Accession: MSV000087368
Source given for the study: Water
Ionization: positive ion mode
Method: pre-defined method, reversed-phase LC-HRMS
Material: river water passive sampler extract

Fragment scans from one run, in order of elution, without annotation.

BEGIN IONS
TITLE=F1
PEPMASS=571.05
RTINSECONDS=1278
89.0597 42
133.0853 100
164.9155 18
177.1086 51
371.2239 16
415.2545 66
416.2592 21
515.3079 15
519.2286 15
531.2352 18
537.1175 15
547.2406 15
END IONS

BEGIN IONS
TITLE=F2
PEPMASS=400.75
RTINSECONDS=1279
57.0683 18
89.0584 89
133.0853 100
149.0194 45
164.9191 44
177.1086 41
180.8931 23
184.8817 22
283.2566 60
284.2664 17
301.1415 35
311.2990 76
312.3004 29
327.0732 25
393.2968 35
393.3191 17
399.1733 18
399.1958 17
END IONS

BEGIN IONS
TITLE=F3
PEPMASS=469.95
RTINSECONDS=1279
89.0570 100
89.0597 79
133.0804 86
133.0853 86
149.0177 22
164.9100 29
164.9136 53
164.9172 59
164.9209 65
164.9245 37
164.9281 22
177.1049 30
177.1123 28
180.8893 28
437.3358 28
443.1678 20
443.2062 40
443.2328 20
443.3274 21
443.3363 33
448.2654 32
455.3401 20
457.2863 21
459.1614 27
459.1795 58
459.2727 22
459.3058 26
460.1757 25
END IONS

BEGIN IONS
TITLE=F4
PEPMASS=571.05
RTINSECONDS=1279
89.0584 47
133.0836 100
134.0863 8
164.9191 7
177.1105 35
221.1343 8
327.2052 7
371.2238 15
415.2545 66
416.2477 14
416.2592 11
531.2383 7
547.2339 6
END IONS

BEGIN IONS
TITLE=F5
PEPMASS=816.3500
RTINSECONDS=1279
89.0584 29
133.0836 94
177.1123 45
265.1598 18
459.2787 79
460.2721 21
460.2902 15
503.3073 20
658.5098 100
659.5117 34
663.4615 89
663.4796 83
664.4708 33
679.4412 78
680.4369 31
681.4443 19
681.4626 15
702.5408 29
703.5495 16
707.4908 20
708.4918 15
723.4641 13
END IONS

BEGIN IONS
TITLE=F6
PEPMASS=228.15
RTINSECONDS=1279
55.0535 100
57.0683 90
58.0631 43
67.0520 45
71.0824 40
77.0370 85
79.0510 68
79.0535 72
81.0669 54
81.0695 49
83.0469 42
88.0728 39
91.0540 52
93.0662 85
93.0689 78
95.0841 54
105.0672 68
105.0715 40
107.0478 46
107.0827 50
109.0997 53
119.0837 44
120.0538 68
131.0847 47
155.0671 47
215.1198 58
215.1239 46
215.1280 59
END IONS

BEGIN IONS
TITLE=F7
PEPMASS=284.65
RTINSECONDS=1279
55.0524 79
57.0672 58
57.0694 57
69.0670 63
69.0694 48
81.0682 64
89.0570 68
89.0610 67
95.0800 44
95.0827 47
97.1000 39
98.9821 50
107.0827 46
109.0982 47
109.1026 51
121.0974 44
149.0194 39
164.9172 79
164.9245 50
201.0380 82
201.0440 87
201.0519 59
250.9629 51
250.9696 76
279.0832 86
279.0902 75
279.0949 100
282.2180 38
END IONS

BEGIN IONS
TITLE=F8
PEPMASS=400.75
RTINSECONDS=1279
89.0570 79
133.0853 48
164.9191 43
180.8968 25
184.8893 21
186.9086 22
283.2637 75
284.2640 20
301.1391 53
311.2990 100
312.2954 24
327.0782 39
385.2922 23
391.2393 18
393.2940 50
394.3080 22
399.1733 23
END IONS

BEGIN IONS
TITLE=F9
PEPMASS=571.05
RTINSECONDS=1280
89.0584 72
133.0853 100
164.9172 36
177.1105 35
371.2238 24
415.2545 56
531.2189 26
531.2351 42
531.2545 31
537.3452 31
547.2339 40
END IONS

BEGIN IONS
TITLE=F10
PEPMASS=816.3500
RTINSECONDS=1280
89.0570 32
133.0836 60
177.1123 40
221.1322 14
459.2727 51
643.3564 14
658.5098 60
659.4973 18
659.5297 23
663.4579 100
664.4780 40
665.3613 21
665.4771 15
679.4412 89
680.4442 35
680.4735 14
681.4443 19
702.5482 13
707.4796 17
786.4023 15
802.3511 12
END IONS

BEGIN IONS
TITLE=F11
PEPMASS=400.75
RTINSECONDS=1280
89.0570 76
133.0820 75
133.0901 27
164.9172 56
164.9208 40
177.1086 25
177.1123 19
180.8931 20
184.8855 20
283.2613 87
283.2708 56
301.1366 52
301.1415 35
311.2791 19
311.2940 100
312.2929 23
312.3004 20
327.0757 22
327.0807 20
385.2894 18
385.2949 19
391.2421 17
393.2856 32
393.2996 43
393.3051 21
394.2941 19
399.1733 30
399.1789 19
END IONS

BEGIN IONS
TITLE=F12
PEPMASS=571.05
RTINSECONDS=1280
89.0584 42
133.0836 100
133.0934 13
164.9172 18
177.1105 40
180.8912 14
371.2184 21
371.2238 26
371.2319 25
415.2344 14
415.2458 43
415.2544 68
416.2563 13
531.2415 21
531.2480 14
531.2577 15
531.2642 15
547.2241 12
END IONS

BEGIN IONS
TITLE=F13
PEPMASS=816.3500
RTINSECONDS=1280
89.0584 25
133.0836 52
177.1067 21
177.1142 20
459.2787 42
658.5134 41
659.5080 20
659.5224 19
663.4724 83
664.4707 48
665.3503 15
665.4445 15
679.4339 100
679.4814 14
680.4479 38
681.4443 15
707.4982 20
723.4641 20
751.5213 15
786.3787 17
END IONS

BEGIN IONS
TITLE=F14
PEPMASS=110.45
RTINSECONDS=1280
51.0220 17
53.0380 13
55.0170 7
55.0535 66
57.0683 10
58.0642 100
59.0697 23
59.0730 27
62.9275 46
62.9620 11
64.9253 11
65.0362 35
66.0317 9
67.0508 28
67.0531 46
69.0437 9
69.0670 8
69.0694 7
70.0634 6
77.0370 32
79.0535 31
80.9709 25
80.9760 12
81.0669 12
91.0539 33
93.0432 21
93.0459 12
103.9536 9
END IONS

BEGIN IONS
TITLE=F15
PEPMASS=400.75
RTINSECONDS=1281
89.0570 100
89.0597 70
133.0836 92
133.0901 29
164.9118 27
164.9190 49
177.1086 26
177.1142 18
180.8893 18
184.8855 24
283.2542 36
283.2613 55
283.2708 37
301.1366 38
301.1439 28
311.2940 87
311.3014 62
312.2979 30
327.0731 28
327.0807 18
369.1198 28
385.2894 24
385.3032 19
393.2940 55
393.2996 34
393.3051 30
394.2997 18
399.1761 24
END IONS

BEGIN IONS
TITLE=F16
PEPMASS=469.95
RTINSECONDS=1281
89.0584 94
133.0836 100
164.9190 69
177.1123 29
180.8931 36
186.9066 19
306.8615 19
328.8425 19
435.3124 21
443.1944 30
443.2062 33
443.3392 32
447.3504 21
448.2683 24
455.3191 24
457.3343 24
459.1794 55
459.2817 30
460.1727 21
END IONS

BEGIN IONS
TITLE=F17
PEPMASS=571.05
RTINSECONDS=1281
89.0570 41
133.0836 100
134.0863 10
164.9172 7
177.1105 40
221.1342 13
327.1975 9
371.2238 32
372.2307 8
415.2516 50
416.2563 9
531.2383 8
531.2577 8
END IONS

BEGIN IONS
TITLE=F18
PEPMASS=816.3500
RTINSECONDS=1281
89.0570 41
133.0820 88
177.1105 60
459.2757 81
460.2961 15
658.5062 100
659.5044 37
663.4615 88
664.4598 40
679.4376 73
680.4515 29
681.4443 21
702.5407 16
707.4870 14
723.4490 15
786.3708 18
END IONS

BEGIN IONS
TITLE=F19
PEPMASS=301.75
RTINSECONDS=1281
57.0672 27
58.0631 17
67.0520 15
69.0670 18
69.0694 24
91.0526 25
93.0649 15
95.0827 20
107.0827 17
109.0953 19
121.0974 19
121.1020 18
135.0406 31
135.0439 21
161.0872 22
161.0943 37
161.0997 19
164.9172 22
165.0453 32
165.0489 36
205.0406 100
205.0526 17
217.0761 17
245.0734 17
245.0778 16
297.2346 16
298.3465 27
298.3513 32
END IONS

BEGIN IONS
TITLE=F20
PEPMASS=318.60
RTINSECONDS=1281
57.0694 2
60.0796 8
71.0835 1
312.3624 100
313.3656 17
313.3705 13
314.3703 2
END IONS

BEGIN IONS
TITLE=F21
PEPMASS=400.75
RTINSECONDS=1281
89.0570 52
133.0820 26
133.0853 46
149.0177 27
164.9190 70
164.9245 39
180.8931 24
283.2590 46
283.2637 72
301.1415 56
311.2841 44
311.2915 100
311.2990 60
311.3039 38
312.3004 30
312.3054 23
327.0706 26
383.3108 24
385.2316 26
391.2477 32
393.2829 30
393.2912 52
393.2968 57
393.3023 55
393.3135 32
399.1677 21
399.1789 26
399.1873 25
END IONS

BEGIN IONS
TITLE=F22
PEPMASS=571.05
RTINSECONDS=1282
89.0570 89
133.0836 100
164.9172 9
177.1086 38
221.1363 10
327.1976 12
371.2292 75
372.2226 13
372.2361 11
415.2516 63
416.2563 15
531.2480 9
END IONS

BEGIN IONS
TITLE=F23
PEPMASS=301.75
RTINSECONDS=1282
55.0514 16
57.0672 14
57.0694 16
67.0531 13
69.0659 21
69.0694 17
69.0717 19
81.0707 15
93.0689 17
121.0958 15
121.1005 15
135.0422 25
135.1108 15
161.0943 38
164.9172 22
164.9226 24
165.0417 23
165.0453 40
165.0507 21
186.9086 20
205.0305 23
205.0406 100
205.0486 46
206.0428 26
217.0761 17
298.3416 17
298.3465 19
298.3538 20
END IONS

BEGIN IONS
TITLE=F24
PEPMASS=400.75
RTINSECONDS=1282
57.0672 12
89.0570 100
89.0597 86
95.0868 14
133.0836 56
133.0901 22
164.9154 24
164.9190 28
177.1105 11
180.8968 13
283.2637 43
283.2755 13
284.2664 10
301.1366 21
301.1415 27
301.1488 13
311.2866 42
311.2915 72
311.2990 38
311.3039 28
312.2929 12
312.3004 11
312.3054 12
327.0833 16
391.2449 17
393.2884 28
393.2968 27
399.1817 12
END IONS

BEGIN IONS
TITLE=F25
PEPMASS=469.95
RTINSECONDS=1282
89.0597 100
133.0836 96
164.9172 55
177.1105 26
180.8931 31
184.8855 19
443.2003 37
443.3392 29
448.2743 29
451.3230 21
457.3073 20
457.3193 25
457.3463 37
459.1825 54
459.2697 35
461.1851 20
463.3250 24
END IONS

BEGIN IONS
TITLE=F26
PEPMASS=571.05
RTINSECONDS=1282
89.0584 57
133.0836 100
164.9190 16
177.1105 42
184.8855 12
221.1363 14
371.2320 41
415.2602 39
531.2286 17
531.2772 14
END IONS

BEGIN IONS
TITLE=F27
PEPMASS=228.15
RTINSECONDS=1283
55.0503 58
55.0524 100
57.0683 100
67.0531 60
69.0682 57
71.0847 41
77.0358 64
77.0382 69
79.0497 42
79.0547 79
81.0682 60
91.0499 57
91.0539 49
93.0689 98
95.0813 52
95.0840 48
105.0672 54
107.0463 40
107.0826 37
111.0437 41
119.0806 46
120.0522 42
121.0603 46
155.0671 56
165.0470 39
215.1176 41
215.1217 54
215.1300 48
END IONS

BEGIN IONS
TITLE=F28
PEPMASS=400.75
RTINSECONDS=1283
89.0570 100
109.0996 13
133.0771 34
133.0852 70
134.0847 12
164.9154 20
164.9208 30
164.9262 25
177.1085 22
180.8930 20
184.8873 18
189.0140 13
283.2613 39
283.2683 26
283.2731 13
301.1317 16
301.1390 19
301.1438 25
311.2815 16
311.2939 63
311.2989 46
312.2953 14
327.0781 12
391.2531 13
393.2939 30
393.3022 26
397.2739 15
399.1788 16
END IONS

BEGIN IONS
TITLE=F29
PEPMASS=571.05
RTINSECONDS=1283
89.0583 48
133.0836 100
164.9190 17
177.1085 40
221.1405 13
371.2318 47
415.2515 42
531.2543 15
547.2338 14
END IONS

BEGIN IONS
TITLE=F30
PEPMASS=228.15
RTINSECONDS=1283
55.0524 99
57.0672 100
57.0704 89
67.0543 43
69.0682 43
77.0345 57
79.0522 60
81.0657 41
81.0695 50
83.0852 40
88.0715 34
88.0754 32
91.0526 99
93.0689 72
95.0854 54
105.0686 52
107.0826 41
107.0855 32
109.0967 33
119.0821 42
120.0538 39
121.0618 46
121.0974 37
121.1004 32
155.0671 35
215.1217 39
215.1279 52
226.0946 32
END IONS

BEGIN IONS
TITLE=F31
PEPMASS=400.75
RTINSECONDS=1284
89.0557 90
89.0583 100
95.0854 15
133.0836 99
149.0193 65
149.0228 44
164.9172 37
177.1067 19
177.1104 25
180.8968 15
180.9006 16
184.8854 16
283.2542 33
283.2636 57
283.2731 21
301.1365 20
301.1414 40
301.1463 18
311.2939 63
312.2953 22
327.0705 19
327.0781 19
327.0858 21
385.2342 17
385.2866 18
393.2911 33
393.2967 37
393.3050 28
END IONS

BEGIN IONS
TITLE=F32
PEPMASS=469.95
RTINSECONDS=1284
89.0597 53
133.0804 75
164.9172 100
177.1067 32
180.8911 33
184.8835 52
439.2930 31
441.8004 43
443.1972 59
443.3154 38
443.3272 39
444.2144 34
445.2683 32
445.2980 30
457.3102 45
457.3342 36
459.1733 94
459.2936 35
466.3029 30
END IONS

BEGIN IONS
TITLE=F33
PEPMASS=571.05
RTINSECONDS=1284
89.0583 54
133.0852 100
164.9226 18
177.1104 44
221.1384 14
371.2292 62
372.2279 12
415.2543 49
513.3561 13
531.2414 15
END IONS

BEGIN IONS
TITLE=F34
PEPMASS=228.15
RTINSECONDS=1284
55.0534 99
57.0672 100
57.0714 43
67.0531 35
69.0682 42
71.0835 32
77.0357 65
79.0534 40
81.0681 48
81.0707 32
88.0741 29
91.0525 53
93.0689 65
95.0826 41
98.9820 38
105.0686 44
107.0477 36
107.0826 28
107.0869 28
111.0422 38
119.0836 33
120.0506 30
120.0552 30
121.0988 31
155.0687 28
207.0332 43
215.1216 41
215.1257 56
END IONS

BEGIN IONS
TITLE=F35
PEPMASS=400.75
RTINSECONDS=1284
57.0672 14
87.0416 10
89.0583 100
133.0851 57
133.0884 29
133.0916 9
149.0227 12
164.9171 27
164.9207 29
164.9243 14
177.1066 12
177.1122 15
283.2611 32
283.2682 20
301.1315 12
301.1388 20
301.1486 10
311.2913 43
312.2977 10
327.0729 11
374.3106 9
385.2836 11
393.2853 15
393.2909 16
393.2993 28
393.3076 16
396.3033 10
399.1758 18
END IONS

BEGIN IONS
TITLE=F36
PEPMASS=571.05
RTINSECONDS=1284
89.0570 47
133.0851 100
164.9171 20
177.1122 45
371.2289 73
415.2570 44
531.2573 20
547.2171 16
END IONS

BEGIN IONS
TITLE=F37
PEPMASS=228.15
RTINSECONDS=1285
55.0524 100
55.0555 48
57.0661 74
57.0683 100
58.0631 36
67.0519 39
67.0542 39
69.0658 35
69.0693 37
77.0333 34
77.0357 59
77.0382 54
79.0509 40
81.0681 59
88.0754 51
89.0583 34
91.0499 54
91.0539 65
93.0689 86
95.0813 40
105.0671 52
109.0966 34
111.0437 34
119.0836 35
131.0846 34
155.0722 45
215.1216 38
215.1278 40
END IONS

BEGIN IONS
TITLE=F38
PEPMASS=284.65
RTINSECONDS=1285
55.0534 55
57.0683 85
60.0795 36
67.0519 74
69.0682 70
81.0669 49
88.0714 37
89.0583 79
95.0854 31
105.0657 42
107.0840 40
109.0966 44
109.0996 44
121.1004 32
131.0846 31
133.0851 34
133.0997 36
135.1123 31
137.1301 31
164.9171 45
201.0458 100
201.0498 66
250.9649 40
266.9937 32
279.0923 71
279.0970 79
279.1017 51
282.2791 34
END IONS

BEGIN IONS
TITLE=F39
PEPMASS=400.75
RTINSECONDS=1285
89.0583 100
133.0819 70
164.9189 49
177.1122 18
180.8929 12
184.8872 14
186.9065 15
283.2658 41
301.1388 27
311.2888 62
312.2952 21
327.0754 21
385.3001 15
391.2418 15
393.3020 51
394.2965 12
399.1758 12
END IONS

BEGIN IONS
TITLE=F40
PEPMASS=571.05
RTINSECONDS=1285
89.0556 18
89.0596 16
133.0835 100
134.0830 5
134.0895 5
164.9171 5
177.1103 43
221.1320 6
221.1382 6
327.1973 7
327.2125 4
371.2262 37
372.2331 5
415.2398 8
415.2484 21
415.2541 19
415.2627 12
416.2531 6
531.2509 4
END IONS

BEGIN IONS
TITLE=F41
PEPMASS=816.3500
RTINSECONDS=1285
89.0596 56
133.0835 96
177.1084 71
265.1618 16
281.0493 18
459.2723 68
460.2807 18
658.5093 100
659.5039 42
663.4646 90
664.4738 40
679.4370 57
680.4473 34
702.5364 25
707.4865 20
723.4597 17
786.3899 21
END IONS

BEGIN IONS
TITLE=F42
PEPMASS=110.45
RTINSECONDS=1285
51.0210 21
53.0370 11
55.0170 8
55.0493 14
55.0534 66
57.0322 9
57.0693 11
58.0631 100
59.0719 30
62.9274 49
64.9241 13
64.9286 8
65.0373 41
66.0328 9
67.0520 52
69.0425 9
69.0670 13
77.0358 39
77.0382 41
79.0535 36
80.9722 26
80.9759 10
81.0682 13
91.0526 42
93.0432 19
98.9820 7
103.9535 7
105.0686 12
END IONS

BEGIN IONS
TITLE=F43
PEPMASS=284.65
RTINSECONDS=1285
57.0693 100
67.0531 45
69.0694 38
81.0669 33
89.0570 83
89.0597 46
89.0623 37
93.0676 30
93.0703 36
107.0826 32
109.0982 39
109.1011 34
121.0989 36
133.0820 30
164.9136 37
164.9172 53
164.9208 39
164.9262 29
201.0419 76
201.0479 79
250.9695 28
266.9916 39
266.9984 40
267.0031 37
279.0924 70
279.0995 47
279.1042 47
282.2226 33
END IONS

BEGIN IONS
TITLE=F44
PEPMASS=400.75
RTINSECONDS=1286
57.0693 9
87.0416 11
89.0583 100
133.0820 63
133.0852 64
164.9190 23
164.9226 18
177.1048 9
177.1085 17
177.1123 21
180.8930 10
184.8854 10
283.2613 21
283.2660 22
283.2731 10
284.2639 11
301.1389 15
301.1438 13
301.1487 12
311.2840 13
311.2914 37
311.2964 34
327.0730 10
393.2911 21
393.2994 20
393.3078 12
393.3189 10
394.2995 16
END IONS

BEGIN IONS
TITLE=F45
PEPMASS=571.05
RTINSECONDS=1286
89.0570 55
133.0852 100
164.9208 10
177.1104 43
327.2000 13
371.2264 76
372.2279 14
415.2543 53
416.2561 10
END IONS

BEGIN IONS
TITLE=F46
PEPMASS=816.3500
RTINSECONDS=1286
89.0583 24
133.0868 37
177.1048 20
177.1123 22
355.0721 19
459.2756 40
658.5096 33
659.5078 21
663.4468 48
663.4613 100
664.4597 40
664.4886 20
679.4337 75
680.4476 34
681.4257 20
681.4440 18
707.4868 33
723.4714 20
769.4720 22
786.3824 23
786.4021 22
787.3905 24
802.3509 29
END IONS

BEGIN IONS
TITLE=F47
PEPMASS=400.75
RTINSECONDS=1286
57.0683 7
71.0847 5
87.0430 6
89.0583 100
90.0614 8
90.0627 8
133.0836 56
134.0879 6
149.0176 16
149.0228 19
149.0279 8
164.9172 10
164.9226 8
177.1104 15
283.2518 6
283.2589 11
283.2660 9
283.2707 8
311.2840 14
311.2914 19
311.3013 10
327.0807 7
393.2827 8
393.2883 7
393.2939 10
393.3022 8
393.3078 9
394.2995 6
END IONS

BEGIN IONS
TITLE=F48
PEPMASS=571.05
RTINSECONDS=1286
89.0583 44
133.0836 100
177.1104 37
221.1363 11
327.1974 9
327.2025 10
371.2210 53
371.2291 50
371.2345 47
372.2252 11
372.2306 10
415.2514 41
415.2572 43
415.2686 13
416.2590 12
531.2414 13
END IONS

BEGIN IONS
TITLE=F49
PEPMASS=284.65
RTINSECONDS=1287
55.0534 33
57.0661 36
57.0683 57
69.0670 46
81.0644 31
81.0682 28
81.0707 33
83.0839 34
89.0556 100
89.0583 84
89.0623 35
93.0662 34
95.0826 56
109.0981 37
119.0836 27
121.0988 29
133.0852 40
149.0193 47
164.9153 41
164.9189 37
201.0379 41
201.0438 99
201.0478 50
266.9960 32
279.0853 29
279.0923 57
279.0970 35
282.2225 31
END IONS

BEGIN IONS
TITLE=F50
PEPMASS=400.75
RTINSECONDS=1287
89.0583 100
89.0623 44
133.0852 67
133.0933 16
164.9189 32
177.1103 20
177.1159 13
180.8929 17
283.2588 48
283.2635 34
283.2682 44
301.1388 21
301.1461 22
311.2789 17
311.2888 54
311.2962 57
311.3062 23
312.2952 14
327.0729 15
327.0805 20
385.2781 13
385.2892 14
393.2798 16
393.2881 27
393.2965 47
393.3021 42
393.3076 22
399.1758 16
END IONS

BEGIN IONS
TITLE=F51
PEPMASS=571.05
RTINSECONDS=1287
89.0583 38
133.0835 100
164.9171 6
177.1085 42
221.1341 9
327.1948 8
327.1999 9
327.2049 6
371.2263 42
372.2331 7
415.2455 35
415.2542 34
416.2560 9
531.2314 7
END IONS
